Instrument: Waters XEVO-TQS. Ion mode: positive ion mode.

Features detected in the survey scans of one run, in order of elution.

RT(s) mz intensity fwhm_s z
991 495.860 6.4e6 190 -
991 292.707 5.7e6 9 -
991 149.208 5.3e6 25 -
991 666.625 5.3e6 14 -
991 666.753 4.9e6 11 -
991 138.967 4.0e6 10 -
991 375.082 4.0e6 7 -
992 665.857 9.0e6 22 -
992 665.793 8.4e6 27 -
992 665.729 7.7e6 17 -
992 666.497 7.4e6 20 -
992 467.121 6.3e6 57 -
992 80.850 5.9e6 49 -
992 395.180 5.8e6 44 -
992 80.914 5.4e6 23 -
992 324.966 5.0e6 40 -
993 149.144 6.7e6 21 -
993 567.161 6.2e6 8 -
993 554.744 5.9e6 8 -
993 666.561 5.5e6 13 -
994 495.732 4.9e6 9 -
994 146.776 4.6e6 6 -
995 83.091 6.1e6 33 -
995 324.646 5.9e6 5 -
995 110.933 5.7e6 12 -
995 166.873 5.5e6 20 -
995 82.899 5.3e6 51 -
995 514.165 5.0e6 21 -
995 146.648 4.6e6 10 -
995 497.844 4.0e6 7 -
996 195.292 7.3e6 61 -
996 563.577 5.0e6 23 -
996 94.996 4.8e6 8 -
997 176.986 6.7e6 14 -
997 565.177 6.2e6 25 -
997 118.421 5.3e6 7 -
997 495.796 5.0e6 6 -
998 292.835 5.8e6 19 -
998 324.838 5.4e6 10 -
998 316.645 5.1e6 5 -
998 466.801 4.7e6 12 -
999 567.225 6.0e6 10 -
999 177.178 5.2e6 6 -
999 324.902 4.7e6 20 -
1000 133.271 6.0e6 9 -
1000 459.441 5.8e6 18 -
1000 399.660 5.5e6 9 -
1000 449.328 5.3e6 9 -
1001 181.595 7.4e6 106 -
1001 437.551 6.3e6 23 -
1002 564.665 9.0e6 61 -
1002 564.537 8.6e6 56 -
1002 371.370 8.0e6 104 -
1002 152.600 7.7e6 82 -
1002 564.153 6.6e6 30 -
1002 454.320 6.5e6 53 -
1002 368.169 5.6e6 18 -
1002 481.075 5.4e6 5 -
1002 332.647 5.0e6 47 -
1003 565.305 7.1e6 12 -
1003 213.661 5.6e6 18 -
1004 89.171 6.7e6 18 -
1004 565.241 6.2e6 17 -
1004 436.655 6.1e6 7 -
1004 513.973 5.1e6 8 -
1004 153.368 4.9e6 4 -
1005 564.473 8.1e6 32 -
1005 564.217 6.9e6 43 -
1005 177.114 6.6e6 14 -
1005 332.711 6.6e6 19 -
1005 110.997 6.4e6 13 -
1005 117.461 5.9e6 26 -
1005 80.722 5.9e6 8 -
1005 497.972 5.7e6 8 -
1006 459.377 7.6e6 42 -
1006 153.304 7.5e6 58 -
1006 565.049 6.8e6 71 -
1006 83.155 5.5e6 15 -
1006 316.581 4.8e6 5 -
1007 194.716 7.8e6 17 -
1007 385.003 7.7e6 10 -
1007 194.780 7.4e6 43 -
1007 332.903 6.5e6 22 -
1007 385.323 5.0e6 17 -
1007 110.805 4.9e6 11 -
1008 454.064 6.9e6 89 -
1008 554.744 6.0e6 9 -
1008 385.195 6.0e6 22 -
1009 459.057 9.4e6 78 -
1009 370.538 8.3e6 98 -
1009 428.078 6.3e6 7 -
1009 406.573 5.4e6 7 -
1009 374.826 4.6e6 10 -
1010 318.822 7.6e6 37 -
1010 554.552 6.7e6 20 -
1010 514.229 6.3e6 20 -
1010 564.281 6.0e6 52 -
1011 181.659 9.2e6 131 -
1011 459.313 7.9e6 62 -
1011 394.796 6.3e6 13 -
1011 385.259 6.2e6 47 -
1011 498.228 5.3e6 19 -
1012 166.809 7.0e6 17 -
1012 498.100 6.4e6 8 -
1012 384.683 6.2e6 25 -
1012 554.616 5.9e6 10 -
1012 428.142 5.8e6 9 -
1013 564.345 8.0e6 18 -
1013 319.270 7.5e6 41 -
1013 80.786 6.8e6 14 -
1013 393.259 6.6e6 31 -
1013 428.206 5.9e6 13 -
1013 318.693 5.8e6 20 -
1013 480.883 5.6e6 6 -
1013 145.112 5.3e6 7 -
1014 195.036 9.0e6 99 -
1014 182.427 8.4e6 96 -
1014 139.031 6.6e6 42 -
1014 480.946 6.5e6 16 -
1014 319.334 6.3e6 12 -
1014 88.723 6.3e6 20 -
1014 392.683 5.6e6 20 -
1014 109.205 5.4e6 5 -
1014 565.177 5.3e6 6 -
1015 563.513 8.6e6 32 -
1015 407.405 8.0e6 52 -
1015 385.067 7.4e6 10 -
1015 375.146 5.3e6 8 -
1015 368.297 5.2e6 9 -
1016 117.461 6.6e6 9 -
1016 427.822 6.0e6 7 -
1016 436.655 5.9e6 7 -
1017 440.943 8.5e6 19 -
1017 458.929 8.4e6 81 -
1017 564.921 8.1e6 73 -
1017 374.634 7.7e6 9 -
1017 427.886 6.4e6 12 -
1017 109.077 5.5e6 8 -
1018 428.078 7.9e6 7 -
1018 393.003 7.7e6 38 -
1018 138.839 7.5e6 13 -
1018 132.567 7.2e6 7 -
1018 135.767 7.0e6 8 -
1018 139.095 6.9e6 39 -
1018 138.775 6.3e6 17 -
1018 441.263 5.6e6 6 -
1019 319.078 8.5e6 56 -
1019 392.939 7.6e6 37 -
1019 406.573 6.7e6 11 -
1019 82.643 6.6e6 31 -
1019 138.647 6.0e6 8 -
1020 319.142 8.0e6 45 -
1020 564.985 7.9e6 83 -
1020 454.192 7.3e6 78 -
1020 136.215 6.7e6 8 -
1021 318.950 8.0e6 59 -
1021 149.144 7.9e6 18 -
1021 332.839 6.9e6 39 -
1021 459.377 6.4e6 7 -
1022 167.065 6.6e6 6 -
1022 385.003 6.3e6 8 -
1023 459.185 8.9e6 80 -
1023 498.228 8.6e6 11 -
1023 454.128 8.1e6 68 -
1023 458.865 8.0e6 70 -
1023 400.492 7.9e6 43 -
1023 458.801 7.7e6 65 -
1023 441.007 7.5e6 17 -
1023 385.131 7.2e6 24 -
1023 441.327 6.8e6 14 -
1023 565.113 6.5e6 34 -
1024 393.195 7.9e6 13 -
1024 83.027 7.8e6 73 -
1024 384.939 7.3e6 51 -
1025 459.121 8.8e6 58 -
1025 496.372 7.8e6 147 -
1025 385.067 7.7e6 6 -
1025 194.844 7.6e6 94 -
1025 374.762 6.9e6 7 -
1025 374.954 6.7e6 11 -
1025 194.780 6.7e6 21 -
1026 496.116 9.0e6 67 -
1026 496.308 9.0e6 62 -
1026 436.719 9.0e6 64 -
1026 407.341 9.0e6 67 -
1026 495.924 8.3e6 104 -
1026 292.579 7.9e6 11 -
1026 395.052 7.6e6 20 -
1026 166.681 6.9e6 15 -
1026 498.100 6.8e6 22 -
1026 316.517 6.7e6 12 -
1026 355.176 6.4e6 9 -
1026 497.908 6.0e6 11 -
1027 135.191 6.8e6 7 -
1027 495.796 6.0e6 18 -
1028 394.860 8.6e6 13 -
1028 319.206 8.0e6 60 -
1028 278.498 8.0e6 137 -
1028 392.811 6.4e6 26 -
1028 393.323 6.1e6 22 -
